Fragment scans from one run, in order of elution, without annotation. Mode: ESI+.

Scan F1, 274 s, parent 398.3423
[397.1781,98],
[398.2516,162],
[398.3430,10000]

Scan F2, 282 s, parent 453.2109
[87.0464,3027],
[119.0850,2927],
[133.1008,1908],
[171.1397,1514],
[176.1517,1578],
[215.1782,1743],
[241.1806,2302],
[273.1444,2106],
[321.2596,1547],
[331.1595,1283],
[333.1659,1809],
[393.1873,2664],
[451.1960,1481],
[453.2143,10000]

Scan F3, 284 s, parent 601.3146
[119.0897,1333],
[133.0861,1849],
[143.0886,1312],
[155.1008,925],
[167.1057,817],
[175.1170,1377],
[200.1219,903],
[289.1548,839],
[409.2412,925],
[455.9440,1032],
[539.2504,2603],
[599.2777,5010],
[599.3390,1785],
[601.3173,10000]

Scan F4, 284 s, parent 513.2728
[124.8853,10000],
[174.1038,4059],
[182.0817,3464],
[255.1622,4553],
[341.2507,4653],
[411.0479,3366],
[461.2261,8813],
[479.2382,3662],
[489.2169,5443],
[496.1340,3267],
[511.2198,5247],
[511.2610,3959],
[511.3063,4356],
[511.3432,4453]

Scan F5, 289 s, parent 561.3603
[89.0605,714],
[113.0671,550],
[147.0723,594],
[163.1509,550],
[236.1538,684],
[245.1546,966],
[324.2064,654],
[485.2445,758],
[503.3085,624],
[506.2755,639],
[535.8058,580],
[544.3022,565],
[559.3063,1010],
[561.3611,10000]

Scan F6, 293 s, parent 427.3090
[133.0835,241],
[171.1381,10000],
[172.1408,1155],
[409.2786,1479],
[410.2775,283]

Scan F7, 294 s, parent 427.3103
[89.0597,281],
[133.0880,216],
[171.1385,10000],
[172.1403,976],
[409.2805,1542],
[410.2876,586],
[425.2158,213]

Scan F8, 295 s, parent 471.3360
[89.0601,264],
[133.0864,285],
[171.1383,10000],
[172.1416,943],
[177.1129,204],
[453.3075,1708],
[454.3083,613],
[469.2039,235],
[471.3337,367]

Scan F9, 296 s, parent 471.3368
[89.0598,269],
[133.0863,349],
[171.1382,10000],
[172.1418,1224],
[453.3048,1472],
[454.3101,346],
[469.2070,261],
[471.3338,342]

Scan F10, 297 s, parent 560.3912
[89.0601,397],
[133.0865,487],
[171.1387,10000],
[172.1420,1159],
[177.1129,269],
[419.2236,205],
[541.3589,1710],
[542.3630,488],
[558.3857,4028]

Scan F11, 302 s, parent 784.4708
[145.1026,411],
[149.1355,367],
[172.1404,494],
[215.1831,504],
[309.2588,2544],
[310.2608,714],
[337.2518,1093],
[355.2638,2368],
[356.2645,888],
[373.2747,3970],
[374.2767,913],
[391.2847,5575],
[392.2885,1507],
[784.4750,10000]

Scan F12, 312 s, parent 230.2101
[85.0979,521],
[123.0818,458],
[153.1410,458],
[183.0429,284],
[197.1537,458],
[202.0906,332],
[202.1875,695],
[202.2178,6333],
[203.1948,537],
[203.2211,427],
[212.1749,411],
[212.2028,2085],
[213.2103,474],
[230.2127,10000]

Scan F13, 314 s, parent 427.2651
[211.2057,213],
[216.0648,325],
[229.2169,320],
[254.2478,1302],
[255.2521,204],
[285.2420,10000],
[286.2462,1990],
[365.2094,740],
[408.2563,1348],
[409.2549,299],
[427.2618,1134]

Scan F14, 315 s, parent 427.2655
[142.0280,463],
[155.0113,291],
[211.2127,317],
[216.0644,574],
[254.2475,1477],
[255.2486,291],
[285.2007,220],
[285.2432,10000],
[286.2480,2314],
[287.2488,269],
[365.2089,800],
[408.2504,1483],
[409.2509,406],
[427.2699,707]

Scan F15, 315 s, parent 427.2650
[85.1029,288],
[155.0125,280],
[216.0654,328],
[254.2473,1058],
[285.2415,10000],
[286.2457,1740],
[365.2104,952],
[408.2514,1005],
[409.2486,422],
[427.2615,724]

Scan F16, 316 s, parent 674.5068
[117.0921,5435],
[131.0684,2262],
[133.0830,1967],
[175.1344,972],
[185.1323,1289],
[197.1295,1268],
[233.1779,1479],
[239.1804,1311],
[348.1843,1057],
[544.8351,1036],
[555.2833,1459],
[584.5942,1057],
[670.7607,1036],
[674.5001,10000]

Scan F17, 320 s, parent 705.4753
[121.1017,307],
[147.1178,360],
[175.1483,286],
[195.1392,447],
[201.1614,289],
[215.1803,352],
[247.1681,455],
[261.1844,311],
[321.2590,293],
[339.2663,393],
[357.2794,10000],
[358.2825,3098],
[359.2825,289],
[375.2929,1118]

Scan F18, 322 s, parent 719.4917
[149.1336,400],
[161.1351,392],
[163.1477,341],
[195.1391,410],
[215.1776,453],
[235.1678,336],
[337.2528,410],
[339.2643,517],
[355.2641,984],
[357.2794,10000],
[358.2842,2654],
[373.2747,1440],
[375.2896,571],
[410.3289,599]

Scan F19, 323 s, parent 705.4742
[135.1160,445],
[195.1381,514],
[201.1651,469],
[215.1798,485],
[247.1685,485],
[337.2553,1556],
[339.2702,568],
[355.2627,4373],
[356.2646,1484],
[357.2799,10000],
[358.2829,2317],
[373.2727,3987],
[374.2765,730],
[375.2895,433]

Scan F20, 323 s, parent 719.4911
[161.1348,468],
[215.1767,500],
[221.1562,551],
[247.1652,477],
[261.1845,490],
[337.2542,1136],
[339.2702,767],
[355.2633,4116],
[356.2708,627],
[357.2776,10000],
[358.2830,2639],
[373.2737,3052],
[374.2745,955],
[375.2856,458]

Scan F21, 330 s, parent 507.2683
[176.9919,1802],
[195.0028,2402],
[227.2027,766],
[265.1848,735],
[313.2856,826],
[314.2817,1096],
[325.1985,766],
[337.2698,1171],
[435.1583,781],
[440.1501,1427],
[449.2179,1021],
[458.1720,961],
[505.2558,1351],
[507.2668,10000]

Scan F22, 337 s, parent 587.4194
[89.0600,439],
[133.0856,475],
[177.1123,230],
[199.1698,10000],
[200.1725,1125],
[569.3905,2107],
[570.3916,513],
[584.2781,213],
[587.4192,1637]

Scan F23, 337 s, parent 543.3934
[89.0606,362],
[133.0860,301],
[199.1696,10000],
[200.1728,1265],
[525.3635,1478],
[526.3671,417],
[543.3934,701]

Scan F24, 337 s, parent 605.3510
[121.1040,136],
[133.0807,194],
[144.0723,148],
[199.1676,454],
[227.2014,173],
[237.0755,185],
[547.3458,524],
[548.3324,157],
[585.3362,151],
[602.3936,136],
[603.2717,148],
[603.3591,160],
[603.4055,209],
[605.3520,10000]

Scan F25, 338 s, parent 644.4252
[87.0456,762],
[133.0836,518],
[157.1056,801],
[191.0907,542],
[199.1700,10000],
[200.1722,1823],
[227.1766,432],
[283.2121,424],
[285.2213,1021],
[287.2050,746],
[345.2415,464],
[403.2526,448],
[525.3063,793],
[644.4231,3008]

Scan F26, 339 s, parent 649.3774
[133.0958,498],
[171.1183,745],
[199.1508,432],
[199.1688,787],
[227.1768,630],
[287.2043,547],
[327.1985,745],
[345.2053,691],
[347.2195,576],
[407.2548,781],
[527.2838,457],
[587.3094,601],
[591.3730,439],
[649.3820,10000]

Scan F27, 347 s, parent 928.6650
[215.1354,311],
[282.2772,714],
[313.2747,4961],
[314.2809,1152],
[315.2803,315],
[393.2440,335],
[433.2374,614],
[434.2391,351],
[436.2833,1372],
[454.2929,10000],
[455.2981,1838],
[457.3009,327],
[476.2777,786],
[925.4468,311]

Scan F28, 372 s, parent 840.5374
[89.0586,179],
[133.0864,382],
[177.1132,174],
[221.1380,194],
[227.2014,333],
[228.2032,397],
[291.2295,135],
[639.3568,285],
[836.5857,289],
[837.4988,888],
[838.0070,995],
[838.5056,480],
[839.0187,252],
[840.5369,10000]

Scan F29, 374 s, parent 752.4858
[89.0609,280],
[133.0865,309],
[177.1126,236],
[221.1391,165],
[227.2014,312],
[228.2052,146],
[341.2834,158],
[359.2957,1323],
[360.2980,274],
[551.3051,300],
[749.4511,402],
[749.9541,310],
[750.4606,134],
[752.4858,10000]

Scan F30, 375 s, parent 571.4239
[89.0603,407],
[133.0865,454],
[177.1125,246],
[227.2012,10000],
[228.2047,1544],
[553.3963,1295],
[554.3991,414],
[571.4250,743]

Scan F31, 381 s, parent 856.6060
[89.0608,437],
[133.0866,1052],
[216.0648,376],
[247.2065,605],
[291.2332,332],
[310.3119,525],
[341.3057,4761],
[342.3094,1077],
[421.2714,269],
[464.3125,633],
[482.3242,10000],
[483.3290,2390],
[484.3326,361],
[854.5859,2966]

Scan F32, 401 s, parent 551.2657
[177.1103,238],
[231.2108,608],
[255.2307,261],
[393.2097,247],
[407.2260,338],
[408.2282,395],
[435.2167,359],
[436.2221,278],
[493.2845,275],
[495.2745,305],
[507.2350,243],
[523.2735,1013],
[524.2772,523],
[551.2656,10000]

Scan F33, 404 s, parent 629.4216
[103.0458,231],
[133.0873,554],
[149.1335,242],
[177.1146,513],
[188.1057,332],
[227.2030,740],
[228.2038,277],
[329.2468,403],
[352.2491,267],
[451.3003,347],
[569.3133,242],
[626.3571,352],
[627.3922,539],
[629.4263,10000]

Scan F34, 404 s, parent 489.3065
[89.0613,1519],
[109.1006,1310],
[121.1021,740],
[177.1129,1461],
[233.2243,712],
[234.2251,655],
[255.2319,10000],
[293.2512,731],
[353.2673,1338],
[354.2821,759],
[412.3200,664],
[413.2949,674],
[487.3592,9458],
[489.3069,7275]

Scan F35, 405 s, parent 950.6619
[89.0609,1026],
[133.0870,1868],
[177.1118,323],
[255.2325,10000],
[256.2362,1410],
[257.2365,402],
[299.2619,232],
[595.3522,243],
[715.4048,211],
[895.4719,299],
[948.5564,270],
[950.6629,3638]

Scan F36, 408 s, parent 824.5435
[255.2320,307],
[256.2378,316],
[595.3320,334],
[820.5904,196],
[824.5431,10000]

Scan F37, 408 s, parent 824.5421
[255.2318,264],
[256.2358,323],
[595.3347,252],
[820.5925,170],
[821.5854,142],
[824.5440,10000]

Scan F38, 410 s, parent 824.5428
[255.2342,429],
[256.2343,354],
[257.2388,181],
[595.3334,246],
[820.5891,336],
[821.6017,118],
[824.5434,10000]

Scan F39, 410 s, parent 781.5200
[779.5132,10000],
[781.5189,1128]

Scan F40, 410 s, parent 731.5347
[89.0603,481],
[133.0869,624],
[177.1128,312],
[255.2325,10000],
[256.2358,1646],
[713.5078,832],
[714.5092,327],
[731.5357,2776]

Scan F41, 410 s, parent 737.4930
[735.4874,10000],
[737.4931,1004]

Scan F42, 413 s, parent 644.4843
[89.0602,400],
[133.0863,393],
[255.2324,10000],
[256.2356,1873],
[625.4520,1143],
[626.4544,316],
[642.4789,4207],
[644.4844,230]

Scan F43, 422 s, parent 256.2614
[85.1005,78],
[88.0740,166],
[100.0781,78],
[102.0936,210],
[103.0949,80],
[116.0596,86],
[184.1373,54],
[186.1877,70],
[213.0989,60],
[214.2546,130],
[235.9874,86],
[256.2634,10000]

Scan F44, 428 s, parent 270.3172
[85.1021,757],
[111.1136,460],
[151.1454,540],
[209.1604,540],
[229.1928,540],
[266.1198,1298],
[270.3176,10000]

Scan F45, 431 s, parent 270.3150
[85.1031,1404],
[113.1339,516],
[213.1655,917],
[228.2226,859],
[267.2350,745],
[270.3177,10000]

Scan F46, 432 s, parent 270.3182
[85.1015,553],
[109.0968,468],
[111.1188,425],
[136.1163,511],
[159.0217,490],
[189.1639,596],
[199.1482,532],
[209.1379,490],
[228.2141,915],
[233.1933,490],
[270.3159,10000]

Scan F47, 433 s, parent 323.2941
[83.0847,480],
[91.0539,499],
[93.0708,1132],
[95.0876,499],
[109.1006,691],
[137.0994,480],
[151.1077,557],
[162.1398,634],
[179.1736,825],
[187.1412,461],
[231.2104,461],
[243.2332,499],
[321.2886,461],
[323.2928,10000]

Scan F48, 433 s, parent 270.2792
[102.0932,451],
[152.8034,416],
[156.0074,345],
[157.9698,202],
[165.1289,439],
[187.1512,428],
[225.1353,273],
[228.2322,439],
[270.2820,10000]

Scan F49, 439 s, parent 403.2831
[89.0587,906],
[101.0596,872],
[107.0855,1074],
[109.0671,2047],
[109.1000,1343],
[121.0625,839],
[129.0126,906],
[165.1599,973],
[296.2908,872],
[314.6955,872],
[396.9147,1241],
[398.8572,1006],
[401.2530,906],
[403.2816,10000]

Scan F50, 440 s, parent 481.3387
[81.0713,384],
[89.0596,3174],
[90.0639,586],
[133.0849,1332],
[155.1001,439],
[177.1133,1367],
[199.1305,481],
[265.1620,502],
[283.1697,349],
[283.2633,10000],
[284.2677,1946],
[479.3326,2288],
[479.3952,349],
[479.4268,418]

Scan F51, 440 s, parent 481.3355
[89.0607,2537],
[102.0677,523],
[133.0870,2258],
[155.0995,743],
[177.1157,850],
[239.2388,368],
[283.2633,10000],
[284.2662,1991],
[285.2695,481],
[309.1935,493],
[359.2356,309],
[396.1313,279],
[479.3343,1635],
[479.3957,333]

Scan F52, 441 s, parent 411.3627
[95.0847,1824],
[109.1020,3381],
[119.0877,1666],
[133.1002,1256],
[147.1142,1594],
[161.1316,1945],
[175.1466,2065],
[177.1646,1473],
[191.1787,1715],
[201.1699,1111],
[203.1799,2053],
[215.1807,1619],
[393.3447,1654],
[411.3594,10000]

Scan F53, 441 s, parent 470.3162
[85.1040,652],
[89.0604,474],
[95.0863,1090],
[109.1033,676],
[133.0826,794],
[166.0921,817],
[237.2164,604],
[239.2356,604],
[265.1068,450],
[283.2627,10000],
[284.2692,1375],
[307.2642,545],
[467.2937,450],
[470.3181,2157]

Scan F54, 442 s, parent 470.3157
[89.0589,678],
[131.0689,367],
[133.0851,975],
[135.1179,643],
[139.1475,424],
[183.0367,438],
[188.0636,367],
[188.1068,728],
[237.2201,515],
[239.2375,728],
[283.2628,10000],
[284.2676,3425],
[285.2742,388],
[470.3163,1638]

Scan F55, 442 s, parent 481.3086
[80.0547,372],
[81.0707,283],
[87.0449,435],
[89.0608,1111],
[133.0871,1149],
[177.1093,535],
[221.1442,367],
[239.2395,451],
[265.1716,252],
[283.2635,10000],
[284.2660,1547],
[285.2720,257],
[479.3328,645],
[481.3084,8872]

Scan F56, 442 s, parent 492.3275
[89.0579,994],
[109.0935,469],
[111.1171,440],
[121.0989,795],
[135.1219,469],
[166.0892,795],
[171.1376,895],
[199.1462,440],
[206.1424,582],
[239.2375,696],
[283.2635,10000],
[284.2647,2969],
[414.3172,469],
[490.3988,1122]

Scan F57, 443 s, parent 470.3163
[89.0593,1398],
[95.0843,718],
[109.1036,718],
[137.1335,660],
[177.1093,505],
[188.1031,544],
[283.2634,10000],
[284.2686,3330],
[285.2788,486],
[377.2262,524],
[423.3658,660],
[449.3589,524],
[467.2896,534],
[470.3232,1331]

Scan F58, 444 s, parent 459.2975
[89.0605,2240],
[95.0847,703],
[133.0846,2605],
[149.0957,482],
[177.1123,1523],
[221.1476,469],
[240.1972,495],
[283.2641,10000],
[284.2757,1159],
[285.2441,586],
[310.3134,456],
[443.3802,599],
[457.3421,977],
[459.2935,5093]

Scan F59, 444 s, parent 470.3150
[122.0621,812],
[133.0844,2927],
[177.1183,1025],
[188.1031,1132],
[219.2054,812],
[239.2405,1025],
[283.2631,10000],
[284.2649,854],
[322.3093,2522],
[323.3117,940],
[423.3546,940],
[467.3451,983],
[468.3365,833],
[470.3148,1367]

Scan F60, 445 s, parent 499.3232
[89.0616,589],
[137.1315,898],
[149.1318,512],
[175.1474,377],
[261.2596,696],
[262.2639,676],
[277.2111,406],
[316.3279,367],
[319.3016,638],
[321.2793,580],
[453.3005,415],
[493.8380,367],
[497.3557,1014],
[499.3245,10000]

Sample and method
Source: Homo sapiens
MS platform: maXis impact HD
Sample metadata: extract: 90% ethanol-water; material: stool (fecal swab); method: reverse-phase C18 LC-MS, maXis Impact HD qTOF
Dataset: American Gut Phase 1 - Metabolomics
Tags: human, stool, fecal, metabolome
